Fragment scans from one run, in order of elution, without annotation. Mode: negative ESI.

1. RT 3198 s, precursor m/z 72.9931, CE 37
**40-100%** 72.993
**10-40%** 53.175

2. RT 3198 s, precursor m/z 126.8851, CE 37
**40-100%** 126.905
**0-10%** 127.049

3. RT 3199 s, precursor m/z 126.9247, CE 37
**40-100%** 126.905

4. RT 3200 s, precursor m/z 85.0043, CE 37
**40-100%** 85.004
**0-10%** 57.993, 71.039

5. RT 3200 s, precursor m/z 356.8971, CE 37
**40-100%** 126.905

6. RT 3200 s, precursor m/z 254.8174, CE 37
**40-100%** 126.905
**10-40%** 254.818

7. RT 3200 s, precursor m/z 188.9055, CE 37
**40-100%** 52.484, 62.105, 69.928, 72.464, 80.158, 104.060

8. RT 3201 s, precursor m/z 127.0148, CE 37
**40-100%** 126.905

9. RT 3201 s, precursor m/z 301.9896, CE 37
**40-100%** 126.905

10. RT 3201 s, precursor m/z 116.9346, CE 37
**40-100%** 73.030, 116.936
**10-40%** 90.010, 99.926
**0-10%** 51.909

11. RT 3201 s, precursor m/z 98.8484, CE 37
**40-100%** 82.954

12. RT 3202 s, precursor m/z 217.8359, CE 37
**40-100%** 126.905, 217.836
**0-10%** 72.285, 80.759, 97.493, 133.842

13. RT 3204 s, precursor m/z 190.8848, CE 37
**40-100%** 190.885
**10-40%** 174.890
**0-10%** 59.577, 72.498, 72.814, 86.362, 99.784, 112.822

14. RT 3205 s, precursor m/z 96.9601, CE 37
**40-100%** 96.960
**0-10%** 63.055, 72.954, 79.957

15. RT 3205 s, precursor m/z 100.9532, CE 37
**40-100%** 84.951

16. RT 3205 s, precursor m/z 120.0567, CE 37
**40-100%** 120.057
**0-10%** 52.971, 60.664

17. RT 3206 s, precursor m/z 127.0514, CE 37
**40-100%** 126.905

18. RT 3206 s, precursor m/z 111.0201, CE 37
**40-100%** 53.983, 57.543, 64.019, 84.645, 111.020

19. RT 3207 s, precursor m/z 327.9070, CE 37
**40-100%** 126.905

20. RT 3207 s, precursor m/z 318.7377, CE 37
**40-100%** 318.738
**10-40%** 126.905
**0-10%** 105.143, 247.746

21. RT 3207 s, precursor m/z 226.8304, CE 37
**40-100%** 99.926, 226.831

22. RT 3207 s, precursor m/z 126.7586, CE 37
**40-100%** 126.905

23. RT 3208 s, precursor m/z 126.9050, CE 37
**40-100%** 126.905

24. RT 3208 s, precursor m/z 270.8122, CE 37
**40-100%** 126.905

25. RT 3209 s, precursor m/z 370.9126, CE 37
**40-100%** 126.905
**10-40%** 71.464
**0-10%** 368.627

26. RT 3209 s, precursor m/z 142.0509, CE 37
**40-100%** 51.023, 60.958, 66.036

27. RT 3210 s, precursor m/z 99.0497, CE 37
**40-100%** 82.954

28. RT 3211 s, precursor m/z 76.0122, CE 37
**40-100%** 76.012
**0-10%** 57.042

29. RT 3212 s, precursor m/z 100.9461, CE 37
**40-100%** 100.946
**0-10%** 84.951

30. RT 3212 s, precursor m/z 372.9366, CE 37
**40-100%** 126.905

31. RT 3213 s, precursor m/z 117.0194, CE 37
**40-100%** 73.030, 117.021
**0-10%** 85.002, 91.046, 99.926

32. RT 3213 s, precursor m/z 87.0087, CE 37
**40-100%** 64.346, 72.895, 76.147

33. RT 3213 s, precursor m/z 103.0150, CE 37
**40-100%** 59.014

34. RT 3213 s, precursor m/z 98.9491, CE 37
**40-100%** 98.949
**0-10%** 71.093, 82.954

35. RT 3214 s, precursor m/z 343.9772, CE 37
**40-100%** 98.949
**10-40%** 71.026

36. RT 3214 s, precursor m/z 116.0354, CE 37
**40-100%** 89.015
**10-40%** 66.341, 71.288, 71.292, 86.225, 98.734, 107.544

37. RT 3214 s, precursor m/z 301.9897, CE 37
**40-100%** 126.905
**0-10%** 54.163, 72.664

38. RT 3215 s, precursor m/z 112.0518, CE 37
**40-100%** 112.052
**0-10%** 74.614, 88.199, 89.883

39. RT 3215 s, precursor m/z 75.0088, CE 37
**40-100%** 75.009
**0-10%** 72.993

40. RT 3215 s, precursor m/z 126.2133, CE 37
**40-100%** 126.215
**10-40%** 53.107, 64.838, 70.483, 72.353, 91.703

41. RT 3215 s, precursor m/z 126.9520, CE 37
**40-100%** 126.905
**0-10%** 127.048

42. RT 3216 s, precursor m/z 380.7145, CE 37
**40-100%** 126.905
**10-40%** 380.715

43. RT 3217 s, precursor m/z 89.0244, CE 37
**40-100%** 71.218, 89.024
**0-10%** 59.306, 60.027, 71.285

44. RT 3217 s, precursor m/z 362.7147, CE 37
**40-100%** 126.905, 362.715
**0-10%** 114.040, 198.788

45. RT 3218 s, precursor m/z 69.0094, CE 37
**40-100%** 69.009
**0-10%** 51.007, 65.181

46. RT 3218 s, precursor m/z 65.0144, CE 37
**40-100%** 65.015
**0-10%** 64.007

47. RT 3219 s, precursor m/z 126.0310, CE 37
**40-100%** 61.320, 72.352, 126.031
**10-40%** 77.038

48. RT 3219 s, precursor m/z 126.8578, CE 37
**40-100%** 126.905

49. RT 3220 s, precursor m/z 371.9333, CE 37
**40-100%** 126.905

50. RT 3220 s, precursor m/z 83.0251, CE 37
**40-100%** 83.025
**0-10%** 82.954

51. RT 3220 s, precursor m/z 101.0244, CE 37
**40-100%** 84.951

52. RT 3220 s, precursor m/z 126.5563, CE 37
**40-100%** 126.905

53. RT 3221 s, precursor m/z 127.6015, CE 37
**40-100%** 72.061, 76.301, 79.608, 86.580, 92.176, 125.368

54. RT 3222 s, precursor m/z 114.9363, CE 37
**40-100%** 114.936
**0-10%** 53.838, 71.538, 72.226, 98.736

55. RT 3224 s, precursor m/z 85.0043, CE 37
**40-100%** 85.004
**0-10%** 53.614, 57.993, 62.175, 72.355

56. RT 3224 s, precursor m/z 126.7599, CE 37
**40-100%** 126.905

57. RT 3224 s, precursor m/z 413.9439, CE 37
**40-100%** 126.905

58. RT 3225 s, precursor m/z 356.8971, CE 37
**40-100%** 126.905

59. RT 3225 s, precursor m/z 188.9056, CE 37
**40-100%** 71.596
**10-40%** 70.428, 71.599, 76.501, 81.236, 85.567, 95.060, 127.406, 157.299, 176.839

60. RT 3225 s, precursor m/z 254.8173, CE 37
**40-100%** 126.905
**10-40%** 254.818

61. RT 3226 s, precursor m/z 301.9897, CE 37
**40-100%** 126.905

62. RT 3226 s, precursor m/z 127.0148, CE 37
**40-100%** 126.905
**0-10%** 127.049

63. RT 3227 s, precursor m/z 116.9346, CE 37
**40-100%** 73.030, 116.935
**10-40%** 90.010, 99.926

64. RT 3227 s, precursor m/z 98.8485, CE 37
**40-100%** 82.954

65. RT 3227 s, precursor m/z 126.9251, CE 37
**40-100%** 126.905
**0-10%** 127.050

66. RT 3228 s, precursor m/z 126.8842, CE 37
**40-100%** 126.905
**0-10%** 127.050

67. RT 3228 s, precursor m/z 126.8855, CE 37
**40-100%** 126.905
**0-10%** 127.051

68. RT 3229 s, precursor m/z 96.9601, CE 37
**40-100%** 96.960
**0-10%** 72.357, 78.959, 79.957, 89.641

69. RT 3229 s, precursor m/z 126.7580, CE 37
**40-100%** 126.905

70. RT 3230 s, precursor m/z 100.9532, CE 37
**40-100%** 84.951

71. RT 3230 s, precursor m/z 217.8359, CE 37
**40-100%** 126.905, 217.836
**0-10%** 65.042, 84.867

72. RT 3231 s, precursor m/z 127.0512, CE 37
**40-100%** 126.905

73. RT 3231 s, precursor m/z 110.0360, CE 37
**40-100%** 58.030, 64.219, 65.645, 102.373

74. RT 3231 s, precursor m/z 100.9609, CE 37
**40-100%** 84.951

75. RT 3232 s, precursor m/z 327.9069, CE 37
**40-100%** 126.905

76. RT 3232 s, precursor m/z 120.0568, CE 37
**40-100%** 120.057
**0-10%** 54.898, 65.007

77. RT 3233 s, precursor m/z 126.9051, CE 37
**40-100%** 126.905

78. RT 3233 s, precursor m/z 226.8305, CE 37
**40-100%** 99.926, 226.831

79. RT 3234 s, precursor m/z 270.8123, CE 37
**40-100%** 126.905

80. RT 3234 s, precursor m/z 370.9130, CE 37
**40-100%** 126.905
**0-10%** 66.187, 104.522

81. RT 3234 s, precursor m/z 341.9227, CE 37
**40-100%** 126.905

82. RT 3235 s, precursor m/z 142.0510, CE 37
**40-100%** 50.158, 50.243, 51.384, 52.851, 70.015, 72.237, 82.414

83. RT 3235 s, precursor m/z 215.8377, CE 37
**40-100%** 215.838
**10-40%** 126.905
**0-10%** 73.012

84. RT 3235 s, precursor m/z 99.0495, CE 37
**40-100%** 82.954

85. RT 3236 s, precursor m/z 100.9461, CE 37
**40-100%** 100.946
**0-10%** 84.951

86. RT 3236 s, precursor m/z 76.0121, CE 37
**40-100%** 76.012
**0-10%** 50.564

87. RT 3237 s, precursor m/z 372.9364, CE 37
**40-100%** 126.905

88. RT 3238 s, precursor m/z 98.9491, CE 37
**40-100%** 98.949
**0-10%** 82.954

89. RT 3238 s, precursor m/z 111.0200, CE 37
**40-100%** 71.209
**10-40%** 57.088, 69.727, 76.239

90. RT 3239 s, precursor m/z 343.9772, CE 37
**40-100%** 98.949
**10-40%** 71.026
**0-10%** 126.905, 233.127

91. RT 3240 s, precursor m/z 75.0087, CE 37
**40-100%** 75.009
**0-10%** 72.993

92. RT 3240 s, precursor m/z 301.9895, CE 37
**40-100%** 126.905
**0-10%** 72.663, 205.604

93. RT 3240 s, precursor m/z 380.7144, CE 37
**40-100%** 126.905
**10-40%** 380.715

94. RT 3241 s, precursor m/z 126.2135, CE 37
**40-100%** 126.217
**10-40%** 57.266

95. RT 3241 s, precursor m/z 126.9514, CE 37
**40-100%** 126.905

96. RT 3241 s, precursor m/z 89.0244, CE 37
**40-100%** 89.024
**10-40%** 72.813
**0-10%** 51.569, 61.260

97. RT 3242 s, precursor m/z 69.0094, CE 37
**40-100%** 69.009
**0-10%** 55.372

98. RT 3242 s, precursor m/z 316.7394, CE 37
**40-100%** 316.740
**10-40%** 126.905
**0-10%** 65.923, 71.015, 71.019

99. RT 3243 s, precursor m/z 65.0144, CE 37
**40-100%** 65.014
**0-10%** 51.921

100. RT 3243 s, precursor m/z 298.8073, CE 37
**40-100%** 126.905
**10-40%** 51.768, 72.774, 89.363
**0-10%** 82.216

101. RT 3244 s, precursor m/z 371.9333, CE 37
**40-100%** 126.905

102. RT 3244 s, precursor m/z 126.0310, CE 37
**40-100%** 51.165, 52.990, 72.355, 126.031

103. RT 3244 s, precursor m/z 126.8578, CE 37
**40-100%** 126.905
**0-10%** 127.048

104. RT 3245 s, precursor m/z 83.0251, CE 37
**40-100%** 83.025
**0-10%** 61.247, 69.330, 74.326

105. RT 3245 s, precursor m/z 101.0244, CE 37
**40-100%** 84.951

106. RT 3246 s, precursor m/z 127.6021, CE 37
**40-100%** 73.056, 109.009

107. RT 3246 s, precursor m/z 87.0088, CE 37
**40-100%** 71.107
**10-40%** 75.771, 80.205, 84.123

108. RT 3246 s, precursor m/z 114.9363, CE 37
**40-100%** 114.936
**0-10%** 72.071, 99.809, 110.977

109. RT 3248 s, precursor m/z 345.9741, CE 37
**40-100%** 100.946
**10-40%** 53.000, 72.697, 278.724
**0-10%** 199.270

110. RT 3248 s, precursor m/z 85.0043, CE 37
**40-100%** 85.004
**0-10%** 57.993

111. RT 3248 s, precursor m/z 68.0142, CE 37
**40-100%** 50.003, 68.014

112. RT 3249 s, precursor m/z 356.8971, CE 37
**40-100%** 126.905

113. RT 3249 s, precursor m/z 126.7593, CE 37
**40-100%** 126.905

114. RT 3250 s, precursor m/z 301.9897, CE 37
**40-100%** 126.905

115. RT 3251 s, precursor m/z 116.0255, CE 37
**40-100%** 89.015, 116.026
**0-10%** 55.851, 65.676, 77.280, 109.746

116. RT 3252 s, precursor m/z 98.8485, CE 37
**40-100%** 82.954

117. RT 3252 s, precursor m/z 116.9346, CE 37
**40-100%** 73.030, 116.935
**10-40%** 90.009, 99.926

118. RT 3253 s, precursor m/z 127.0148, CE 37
**40-100%** 126.905

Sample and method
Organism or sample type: Mus musculus
Instrument: Thermo Q Exactive Plus Orbitrap
Preparation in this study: Hepatocytes extracted on dry ice with 80:20 methanol:water, dried, reconstituted in acetonitrile:methanol:water; mixed mode HILICpak VT50 2D column, Q Exactive Plus, negative ESI, full MS 65-975 m/z.
Treatment: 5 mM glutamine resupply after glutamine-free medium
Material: primary hepatocytes
Time: 60 min after glutamine
Genotype: GLS2 knockout
Run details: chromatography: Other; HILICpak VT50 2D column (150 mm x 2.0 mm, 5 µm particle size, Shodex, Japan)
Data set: GLS2KO vs WT mouse hepatocytes
